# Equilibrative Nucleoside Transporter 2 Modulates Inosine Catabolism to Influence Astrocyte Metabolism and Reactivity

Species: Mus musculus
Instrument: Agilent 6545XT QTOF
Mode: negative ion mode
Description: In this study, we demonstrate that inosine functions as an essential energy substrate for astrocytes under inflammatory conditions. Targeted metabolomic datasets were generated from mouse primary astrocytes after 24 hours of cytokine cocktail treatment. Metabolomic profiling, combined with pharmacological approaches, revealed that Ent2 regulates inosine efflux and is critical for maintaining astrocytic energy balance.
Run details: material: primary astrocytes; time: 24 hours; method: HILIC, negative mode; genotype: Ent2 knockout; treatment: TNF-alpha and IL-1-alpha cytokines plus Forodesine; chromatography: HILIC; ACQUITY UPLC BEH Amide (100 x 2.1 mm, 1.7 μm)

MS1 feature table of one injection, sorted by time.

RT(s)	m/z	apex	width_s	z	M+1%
676	426.6	3.1e2	5	-	-
676	116.9	2.5e2	3	-	-
677	477.4	3.2e2	9	-	-
678	199.0	3.0e2	3	-	-
679	474.8	3.4e2	6	-	-
679	475.0	3.0e2	5	-	-
679	495.1	2.9e2	4	-	-
680	517.0	2.6e2	3	-	-
681	338.9	3.1e2	3	-	-
682	434.1	3.1e2	6	-	-
683	545.1	3.5e2	22	-	-
683	396.4	3.1e2	8	-	-
684	97.0	3.6e2	10	-	-
685	391.1	3.2e2	6	-	-
686	495.1	3.8e2	6	-	-
686	80.9	3.4e2	16	-	-
686	338.9	3.1e2	4	-	-
686	272.5	2.8e2	4	-	-
687	396.0	2.7e2	3	-	-
687	460.1	3.4e2	14	-	-
688	361.1	3.2e2	13	-	-
688	304.0	3.2e2	5	-	-
688	556.1	2.5e2	4	-	-
688	167.0	3.2e2	5	-	-
689	396.4	3.6e2	6	-	-
689	62.0	3.3e2	9	-	-
689	616.6	3.3e2	5	-	-
690	434.1	3.1e2	17	-	-
690	396.1	2.9e2	4	-	-
690	425.6	3.6e2	17	-	-
691	471.3	3.2e2	19	-	-
691	176.9	2.9e2	6	-	-
691	478.4	3.0e2	7	-	-
692	617.4	3.5e2	32	-	-
692	623.4	2.7e2	4	-	-
693	434.1	3.0e2	7	-	-
694	617.6	2.8e2	10	-	-
694	345.0	2.5e2	5	-	-
695	396.9	3.2e2	4	-	-
695	167.0	2.7e2	5	-	-
698	440.7	2.7e2	5	-	-
698	471.4	3.5e2	13	-	-
698	304.0	3.4e2	3	-	-
699	396.9	3.3e2	6	-	-
700	495.1	3.2e2	4	-	-
700	62.0	2.7e2	3	-	-
700	419.1	2.4e2	4	-	-
701	329.1	2.9e2	12	-	-
702	440.9	2.4e2	2	-	-
702	454.0	2.8e2	4	-	-
703	396.4	3.1e2	4	-	-
705	282.7	3.1e2	5	-	-
705	460.1	2.8e2	9	-	-
706	478.4	3.4e2	7	-	-
706	307.6	3.4e2	5	-	-
708	404.1	2.8e2	3	-	-
709	434.1	2.5e2	3	-	-
710	423.1	3.4e2	2	-	-
711	550.8	3.1e2	6	-	-
712	62.0	3.4e2	6	-	-
712	440.7	2.6e2	3	-	-
712	475.1	3.4e2	5	-	-
713	550.1	3.7e2	10	-	-
713	373.1	3.0e2	3	-	-
713	281.1	3.0e2	8	-	-
714	471.3	3.3e2	7	-	-
714	347.1	3.2e2	15	-	-
714	329.1	2.8e2	4	-	-
715	451.8	3.3e2	9	-	-
715	478.4	3.6e2	8	-	-
715	617.4	3.2e2	7	-	-
715	87.0	2.7e2	6	-	-
716	79.0	3.3e2	6	-	-
716	426.6	2.5e2	5	-	-
717	460.1	2.7e2	9	-	-
718	445.1	2.8e2	4	-	-
719	175.0	3.2e2	5	-	-
721	623.4	2.6e2	4	-	-
723	622.8	3.2e2	3	-	-
724	617.4	3.4e2	3	-	-
724	99.0	2.9e2	5	-	-
724	478.4	3.4e2	6	-	-
724	490.1	3.0e2	8	-	-
726	80.9	3.4e2	24	-	-
726	451.7	2.7e2	4	-	-
727	544.8	3.4e2	10	-	-
728	445.0	2.8e2	3	-	-
728	281.1	2.7e2	3	-	-
730	463.4	3.7e2	11	-	-
732	462.5	3.8e2	8	-	-
735	260.1	2.5e2	3	-	-
736	489.1	3.1e2	4	-	-
736	165.0	3.0e2	3	-	-
737	99.0	3.4e2	3	-	-
738	467.0	3.8e2	11	-	-
740	372.1	2.9e2	7	-	-
740	73.0	3.0e2	12	-	-
741	303.5	3.5e2	2	-	-
741	617.4	2.7e2	9	-	-
745	467.1	3.6e2	5	-	-
745	463.4	2.7e2	5	-	-
747	80.9	3.8e2	36	-	-
747	77.0	3.1e2	4	-	-
748	489.7	3.4e2	9	-	-
748	78.9	3.1e2	6	-	-
751	469.1	2.4e2	2	-	-
752	467.1	3.2e2	6	-	-
752	283.3	3.0e2	14	-	-
756	489.4	3.5e2	6	-	-
758	265.1	2.8e2	7	-	-
760	78.9	2.8e2	8	-	-
762	467.2	2.6e2	5	-	-
762	463.0	3.7e2	12	-	-
762	477.4	2.8e2	4	-	-
769	78.9	3.6e2	6	-	-
786	69.0	3.5e2	24	-	-
786	157.0	2.5e2	7	-	-
787	80.9	3.5e2	24	-	-
792	78.9	3.1e2	7	-	-
795	483.4	2.8e2	5	-	-
799	283.3	3.3e2	12	-	-
806	477.7	3.1e2	5	-	-
806	78.9	2.8e2	2	-	-
810	69.0	2.9e2	5	-	-
814	283.3	3.7e2	18	-	-
816	136.9	2.9e2	4	-	-
819	69.0	2.6e2	3	-	-
820	80.9	3.3e2	7	-	-
821	189.0	3.4e2	9	-	-
821	83.0	3.3e2	5	-	-
821	157.0	3.3e2	12	-	-
829	157.0	3.6e2	7	-	-
829	136.9	2.6e2	7	-	-
831	80.9	3.2e2	3	-	-
832	69.0	3.5e2	28	-	-
838	80.9	3.1e2	3	-	-
838	283.3	2.9e2	9	-	-
845	121.0	3.0e2	5	-	-
848	113.0	3.1e2	4	-	-
848	283.3	2.7e2	6	-	-
852	283.3	2.8e2	4	-	-
858	121.0	2.8e2	6	-	-
862	113.0	2.6e2	4	-	-
866	69.0	3.3e2	5	-	-
875	69.0	3.3e2	6	-	-
879	283.3	3.1e2	5	-	-
880	173.0	2.5e2	4	-	-
884	121.0	2.7e2	5	-	-
887	69.0	3.7e2	12	-	-
894	283.3	2.7e2	3	-	-
896	234.0	2.9e2	21	-	-
899	283.3	2.6e2	2	-	-
910	173.0	3.0e2	15	-	-
919	121.0	3.3e2	24	-	-
920	234.0	2.8e2	11	-	-
921	283.3	3.1e2	4	-	-
923	69.0	3.6e2	40	-	-
926	173.0	3.5e2	4	-	-
930	173.0	3.2e2	6	-	-
933	283.3	2.5e2	2	-	-
940	173.0	3.6e2	4	-	-
941	234.0	3.1e2	5	-	-
941	117.0	2.7e2	2	-	-
946	69.0	3.8e2	12	-	-
947	73.0	3.3e2	3	-	-
949	283.3	2.6e2	2	-	-
953	117.0	2.5e2	3	-	-
956	69.0	3.0e2	4	-	-
